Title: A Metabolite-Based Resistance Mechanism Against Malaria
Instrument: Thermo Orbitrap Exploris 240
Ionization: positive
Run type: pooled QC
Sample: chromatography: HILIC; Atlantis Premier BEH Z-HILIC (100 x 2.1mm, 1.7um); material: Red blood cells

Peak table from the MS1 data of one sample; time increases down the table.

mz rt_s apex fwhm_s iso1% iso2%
212.0914 86 5.8e5 4 - -
386.3258 86 4.6e5 3 - -
398.3256 86 4.5e5 3 - -
654.1313 86 3.4e5 4 34 33
167.1540 86 3.2e5 5 16 -
188.1278 86 3.0e5 5 - -
315.1334 86 2.8e5 5 14 -
347.1595 86 2.6e5 3 - -
318.2997 86 2.5e5 4 - -
333.1440 86 1.5e5 6 - -
296.2062 86 1.3e5 5 - -
528.2329 86 1.0e5 6 - -
570.4565 86 9.0e4 194 29 -
328.2131 86 7.8e4 7 - -
358.2945 86 7.1e4 4 - -
269.2582 86 6.9e4 4 - -
131.1621 87 6.6e5 4 - -
274.2736 87 4.2e5 4 - -
277.1043 87 2.6e5 4 - -
261.1304 87 2.1e5 4 - -
619.1624 87 1.8e5 6 38 -
214.2526 87 1.1e5 10 - -
424.3626 88 1.4e5 216 - -
182.1900 88 1.1e5 7 - -
526.4305 88 1.0e5 236 - -
284.1870 88 4.9e5 4 9 -
217.1042 88 4.8e5 5 - -
212.1489 88 4.7e5 5 8 -
233.0782 88 4.5e5 5 - -
68.4642 88 3.7e5 4 - -
89.0595 88 1.4e5 5 - -
177.1118 88 1.3e5 5 - -
408.3677 88 1.2e5 35 - -
133.0857 88 1.1e5 5 - -
283.1905 88 1.1e5 4 - -
298.1855 88 7.6e4 8 - -
452.3938 89 1.1e5 29 30 -
697.2101 90 2.0e5 5 - -
391.1493 90 1.9e5 8 27 -
288.2165 91 9.7e4 5 - -
404.3112 91 9.3e4 4 - -
81.0251 91 9.3e4 9 - -
496.4198 91 9.1e4 81 - -
698.0902 91 8.2e4 5 - -
660.1658 91 7.9e4 23 - -
186.2213 92 5.2e5 6 16 -
661.2332 92 2.8e5 5 49 -
77.1325 92 2.7e5 5 - -
90.0547 92 2.2e5 116 - -
341.2429 92 1.7e5 5 - -
735.2695 92 8.4e4 7 - -
452.3212 92 7.3e4 15 - -
223.9433 92 7.2e4 7 - -
76.0391 93 4.2e5 13 - -
669.1784 93 3.8e5 5 43 27
661.1736 93 3.3e5 8 35 -
68.6873 93 1.7e5 5 - -
675.2120 93 1.7e5 9 37 -
450.3207 93 1.6e5 4 - -
68.2427 93 1.5e5 15 - -
154.0450 93 1.4e5 6 - -
468.3886 93 1.3e5 103 - -
779.1328 93 1.2e5 4 - -
803.2962 93 1.2e5 7 - -
682.1676 93 1.2e5 17 - -
600.4665 93 1.1e5 11 - -
512.4148 93 1.1e5 213 - -
655.2067 93 1.1e5 9 - -
407.1443 93 1.1e5 4 - -
189.0520 94 3.4e5 3 - -
363.1181 94 2.8e5 4 - -
697.1889 94 2.7e5 6 - -
379.1493 94 2.4e5 5 - -
89.0595 94 2.1e5 5 - -
316.2114 94 2.0e5 6 - -
77.2441 94 2.0e5 5 - -
482.4044 94 1.7e5 243 - -
363.1544 94 1.3e5 3 - -
576.2546 94 9.7e4 4 - -
482.1913 94 9.6e4 4 - -
222.1485 94 8.2e4 6 - -
420.3313 94 7.3e4 13 - -
326.3775 94 6.8e4 33 - -
466.3283 95 6.5e5 3 28 -
260.1852 95 5.8e5 5 - -
173.0781 95 5.7e5 3 - -
482.3597 95 3.6e5 4 - -
482.3230 95 3.4e5 3 - -
343.2947 95 3.2e5 3 - -
480.3439 95 3.2e5 4 36 -
452.3125 95 3.1e5 3 - -
510.3543 95 2.7e5 3 23 -
468.3438 95 2.5e5 3 - -
139.1227 95 2.5e5 4 - -
120.0476 95 2.3e5 4 - -
260.1124 95 2.1e5 5 - -
703.5729 95 1.7e5 3 - -
62.0183 95 1.6e5 4 - -
494.3235 95 1.4e5 3 - -
518.3220 95 1.3e5 4 - -
246.1695 95 1.2e5 6 - -
610.3699 95 1.1e5 3 - -
720.2338 95 1.1e5 13 - -
510.3901 95 9.8e4 3 - -
209.1379 95 7.1e4 7 - -
114.0660 96 3.2e5 29 - -
487.3514 96 3.0e5 4 - -
706.2185 96 2.0e5 18 - -
660.2124 96 1.4e5 6 - -
68.5752 96 1.2e5 16 - -
566.3076 96 9.3e4 4 - -
94.0319 96 9.1e4 11 - -
632.1691 96 7.2e4 10 - -
616.2086 97 4.8e5 6 - -
178.1223 97 3.6e5 5 - -
79.0240 97 3.0e5 6 - -
184.1693 97 2.1e5 4 - -
194.1171 97 1.8e5 5 - -
690.1083 97 1.5e5 45 - -
168.0651 98 4.9e5 6 - -
653.1396 98 1.1e5 43 41 -
319.1218 98 8.8e4 4 - -
146.1537 99 1.9e5 5 - -
84.0806 99 1.6e5 196 - -
293.1491 99 1.5e5 4 - -
146.1173 99 8.4e4 4 - -
195.1224 99 3.9e5 6 - -
171.1489 99 3.3e5 28 - -
616.2271 99 7.5e4 10 - -
306.1478 99 7.2e4 4 - -
121.0394 100 1.7e5 4 - -
217.1543 100 1.0e5 3 - -
651.1442 101 3.6e5 44 41 -
334.2219 101 1.0e5 6 - -
223.1073 101 8.2e4 5 - -
188.1642 101 7.8e4 6 - -
183.0760 101 7.6e4 5 - -
102.1275 102 3.6e5 10 7 -
674.1341 102 1.3e5 42 - -
299.0804 103 6.0e5 5 12 -
163.0421 103 3.5e5 5 - -
132.1017 103 2.8e5 94 - -
321.0623 103 1.6e5 4 - -
337.0363 103 1.1e5 4 - -
144.0653 103 8.3e4 62 - -
344.1383 103 7.1e4 4 - -
343.1177 103 6.7e4 4 - -
835.2857 104 2.1e5 7 48 18
402.2328 104 7.7e4 11 - -
194.1172 105 1.9e5 11 - -
114.0659 106 2.5e5 25 - -
168.0598 106 7.3e4 5 - -
122.0962 107 1.2e5 231 - -
195.1224 109 4.0e5 6 - -
88.1118 109 7.8e4 7 - -
168.0599 109 6.8e4 9 - -
394.3524 110 1.2e5 126 27 -
111.0914 111 2.8e5 96 10 -
118.1224 111 1.0e5 6 - -
200.0913 111 9.2e4 7 - -
293.1491 111 1.7e5 7 20 -
358.2065 111 1.1e5 10 20 -
180.0807 112 3.5e5 5 - -
212.0721 112 1.7e5 15 - -
190.0471 112 8.0e4 12 - -
781.2381 112 6.6e4 11 40 -
80.0243 113 2.7e5 20 - -
616.2087 114 2.2e5 13 - -
184.0964 114 1.3e5 12 - -
168.0700 114 1.1e5 7 - -
168.0614 115 8.2e4 7 - -
194.1171 116 2.1e5 14 - -
61.0476 116 1.5e5 30 - -
195.1223 117 4.5e5 8 - -
230.0953 117 9.2e4 7 - -
791.2418 117 8.7e4 9 52 -
159.0471 117 6.9e4 5 - -
172.1329 118 2.6e5 53 - -
258.1695 120 4.5e5 8 14 -
195.1223 121 4.3e5 4 - -
314.1804 121 2.0e5 12 17 -
266.1382 121 1.6e5 10 - -
83.0601 123 2.6e5 19 - -
130.1588 123 2.5e5 33 - -
160.1078 124 1.1e5 7 - -
244.1539 125 2.0e5 13 14 -
194.1171 125 1.9e5 4 - -
267.1449 125 7.9e4 11 - -
353.0472 126 1.2e5 8 18 -
97.0758 127 2.2e5 18 - -
171.1489 128 3.1e5 42 - -
692.1843 128 1.4e5 6 50 -
130.0860 131 1.4e5 12 - -
100.1119 131 1.3e5 72 - -
170.0775 133 6.8e4 12 - -
120.0653 136 1.1e5 10 - -
270.1543 136 8.9e4 14 - -
275.1097 136 8.6e4 16 - -
152.0703 136 2.7e5 16 9 -
198.1597 136 1.5e5 25 - -
